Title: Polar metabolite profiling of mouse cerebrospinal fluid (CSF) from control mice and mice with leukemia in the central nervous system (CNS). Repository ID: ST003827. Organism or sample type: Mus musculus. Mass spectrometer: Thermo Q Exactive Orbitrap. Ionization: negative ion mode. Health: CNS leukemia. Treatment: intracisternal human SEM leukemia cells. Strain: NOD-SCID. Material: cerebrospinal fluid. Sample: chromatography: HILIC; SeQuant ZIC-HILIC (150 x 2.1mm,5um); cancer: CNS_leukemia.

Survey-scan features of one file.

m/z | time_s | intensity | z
697.216 | 129 | 1.1e6 | 1
481.998 | 129 | 9.8e5 | 1
312.055 | 129 | 5.4e5 | -
435.033 | 129 | 4.9e5 | 1
299.041 | 130 | 3.2e6 | 1
304.113 | 130 | 3.2e6 | 1
237.125 | 130 | 1.1e6 | 1
171.103 | 130 | 8.2e5 | -
561.971 | 130 | 7.3e5 | -
285.126 | 130 | 7.2e5 | -
180.030 | 130 | 7.1e5 | -
277.581 | 130 | 5.5e5 | 2
496.068 | 130 | 5.4e5 | -
513.995 | 130 | 5.2e5 | 1
300.182 | 130 | 5.2e5 | -
337.096 | 130 | 4.5e5 | -
195.030 | 130 | 4.5e5 | -
315.143 | 130 | 4.4e5 | -
321.986 | 130 | 4.1e5 | -
258.120 | 130 | 4.0e5 | -
646.988 | 131 | 3.0e6 | 1
394.118 | 131 | 3.0e6 | 1
334.051 | 131 | 4.3e5 | -
661.058 | 131 | 4.6e6 | 1
115.077 | 131 | 3.9e6 | 1
209.009 | 131 | 1.1e6 | -
577.028 | 131 | 7.5e5 | 1
421.018 | 131 | 5.3e5 | -
297.026 | 131 | 3.9e5 | -
197.009 | 134 | 1.8e6 | -
135.062 | 134 | 1.3e6 | -
252.080 | 134 | 5.4e5 | -
208.025 | 136 | 1.4e6 | -
393.023 | 136 | 1.1e6 | 1
477.117 | 136 | 5.3e5 | -
135.016 | 136 | 4.6e5 | -
155.019 | 137 | 6.1e5 | -
154.026 | 137 | 5.4e5 | -
391.082 | 139 | 5.8e5 | -
229.023 | 139 | 4.8e5 | -
207.012 | 139 | 4.2e5 | -
497.093 | 141 | 1.6e6 | 1
135.062 | 141 | 1.5e6 | -
136.994 | 141 | 8.3e5 | -
121.077 | 141 | 6.8e5 | -
336.978 | 141 | 5.3e5 | -
757.139 | 141 | 4.6e5 | 1
129.056 | 142 | 3.8e6 | -
134.049 | 142 | 5.2e5 | -
163.025 | 142 | 4.0e5 | -
199.976 | 144 | 1.9e6 | -
135.051 | 144 | 1.6e6 | -
126.996 | 144 | 1.1e6 | 1
140.035 | 144 | 8.6e5 | -
135.050 | 144 | 8.6e5 | -
201.973 | 144 | 5.8e5 | -
285.026 | 144 | 5.7e5 | 1
135.098 | 144 | 5.6e5 | -
197.013 | 144 | 4.3e5 | -
238.064 | 145 | 9.8e5 | 1
491.106 | 145 | 8.0e5 | -
178.984 | 145 | 7.7e5 | -
145.077 | 145 | 6.8e5 | -
125.988 | 145 | 6.2e5 | -
108.046 | 145 | 5.8e5 | -
196.025 | 145 | 4.8e5 | -
235.025 | 145 | 4.2e5 | -
239.020 | 145 | 4.1e5 | -
197.049 | 145 | 4.0e5 | -
136.054 | 147 | 1.9e6 | -
193.025 | 147 | 1.6e6 | 1
236.049 | 147 | 1.1e6 | -
257.031 | 147 | 6.8e5 | -
112.986 | 147 | 6.4e5 | -
117.046 | 147 | 5.6e5 | -
477.036 | 147 | 4.5e5 | -
94.030 | 147 | 4.5e5 | -
95.025 | 147 | 4.5e5 | -
369.047 | 149 | 4.3e6 | 1
167.046 | 149 | 1.9e6 | 1
137.036 | 149 | 1.8e6 | -
135.062 | 149 | 1.6e6 | -
135.051 | 149 | 1.5e6 | -
393.050 | 149 | 1.5e6 | 1
253.047 | 149 | 1.3e6 | -
122.025 | 149 | 1.2e6 | -
259.034 | 149 | 1.2e6 | -
119.062 | 149 | 1.1e6 | -
163.051 | 149 | 1.1e6 | -
150.043 | 149 | 7.6e5 | -
123.010 | 149 | 6.2e5 | -
199.007 | 149 | 5.8e5 | -
197.003 | 149 | 4.8e5 | -
111.056 | 149 | 3.9e5 | -
168.013 | 149 | 3.9e5 | -
106.017 | 150 | 8.6e5 | -
105.046 | 150 | 8.4e5 | -
172.991 | 150 | 7.1e5 | -
112.040 | 150 | 6.7e5 | -
153.031 | 150 | 4.3e5 | -
133.041 | 152 | 2.2e6 | -
139.051 | 152 | 7.5e5 | -
152.036 | 152 | 6.4e5 | -
172.052 | 152 | 4.6e5 | -
150.039 | 153 | 1.0e6 | -
178.985 | 153 | 8.2e5 | -
317.052 | 155 | 2.0e6 | 1
151.040 | 155 | 1.7e6 | -
135.062 | 155 | 1.4e6 | -
135.051 | 155 | 1.3e6 | -
171.012 | 155 | 1.3e6 | -
85.030 | 155 | 8.7e5 | -
137.061 | 155 | 5.2e5 | -
76.970 | 155 | 4.8e5 | -
135.099 | 155 | 4.6e5 | -
91.022 | 157 | 2.4e6 | -
122.003 | 157 | 2.0e6 | 1
483.023 | 157 | 6.7e5 | -
135.064 | 157 | 6.4e5 | -
148.988 | 157 | 6.0e5 | -
515.982 | 158 | 1.7e6 | 1
129.019 | 158 | 3.4e6 | -
172.025 | 158 | 6.2e5 | -
329.052 | 160 | 6.9e5 | -
221.022 | 160 | 4.8e5 | -
545.975 | 160 | 4.6e5 | -
380.057 | 160 | 4.2e5 | -
362.994 | 161 | 1.7e6 | 1
131.071 | 161 | 1.7e6 | -
225.041 | 161 | 1.5e6 | 1
123.010 | 161 | 7.5e5 | -
289.029 | 161 | 6.5e5 | -
173.018 | 161 | 4.2e5 | -
220.019 | 163 | 4.2e6 | -
353.052 | 163 | 2.2e6 | 1
381.982 | 163 | 1.1e6 | -
279.015 | 163 | 7.1e5 | 1
124.003 | 163 | 6.0e5 | -
242.067 | 163 | 4.2e5 | -
646.988 | 165 | 1.5e6 | 1
179.989 | 165 | 8.9e5 | -
226.036 | 165 | 8.9e5 | -
139.007 | 165 | 7.9e5 | -
477.008 | 165 | 7.9e5 | 1
355.031 | 165 | 6.4e5 | -
278.013 | 165 | 4.5e5 | -
393.023 | 165 | 4.3e5 | -
123.056 | 166 | 2.5e6 | -
179.056 | 166 | 8.6e5 | -
179.992 | 168 | 1.1e6 | -
129.019 | 169 | 3.5e6 | -
197.009 | 169 | 2.0e6 | -
154.999 | 169 | 2.0e6 | 1
127.051 | 169 | 5.3e5 | -
185.046 | 169 | 4.9e5 | -
144.030 | 169 | 4.3e5 | -
161.990 | 171 | 4.6e6 | -
151.998 | 171 | 1.0e6 | -
136.040 | 171 | 7.2e5 | -
126.012 | 171 | 5.8e5 | -
549.951 | 172 | 7.6e5 | -
100.040 | 173 | 1.9e6 | -
115.040 | 173 | 1.8e6 | -
122.995 | 173 | 1.4e6 | -
178.985 | 173 | 1.3e6 | -
295.010 | 173 | 1.2e6 | -
261.937 | 173 | 1.1e6 | 1
120.009 | 173 | 9.0e5 | -
165.056 | 173 | 6.0e5 | -
240.052 | 173 | 5.6e5 | -
222.973 | 173 | 4.8e5 | -
151.993 | 173 | 4.6e5 | -
186.041 | 173 | 4.3e5 | -
209.003 | 174 | 3.0e6 | -
149.994 | 174 | 7.8e5 | -
413.943 | 174 | 6.1e5 | 1
364.062 | 176 | 1.8e6 | 1
84.009 | 176 | 4.2e5 | -
150.990 | 177 | 4.8e6 | -
179.046 | 177 | 2.7e6 | -
136.994 | 177 | 2.0e6 | 1
310.003 | 177 | 1.8e6 | 1
151.005 | 177 | 1.4e6 | -
468.954 | 177 | 1.3e6 | 1
98.025 | 177 | 9.9e5 | -
165.997 | 177 | 8.9e5 | -
179.056 | 177 | 8.0e5 | -
335.042 | 177 | 5.8e5 | -
148.023 | 177 | 5.5e5 | -
223.980 | 177 | 5.1e5 | -
483.036 | 179 | 6.3e5 | 1
123.056 | 179 | 4.8e6 | -
125.036 | 179 | 3.3e6 | -
116.035 | 179 | 1.0e6 | -
193.062 | 179 | 9.8e5 | -
101.061 | 179 | 7.3e5 | -
265.036 | 179 | 6.6e5 | 1
225.004 | 179 | 4.9e5 | -
72.009 | 179 | 4.7e5 | -
72.046 | 179 | 3.9e5 | -
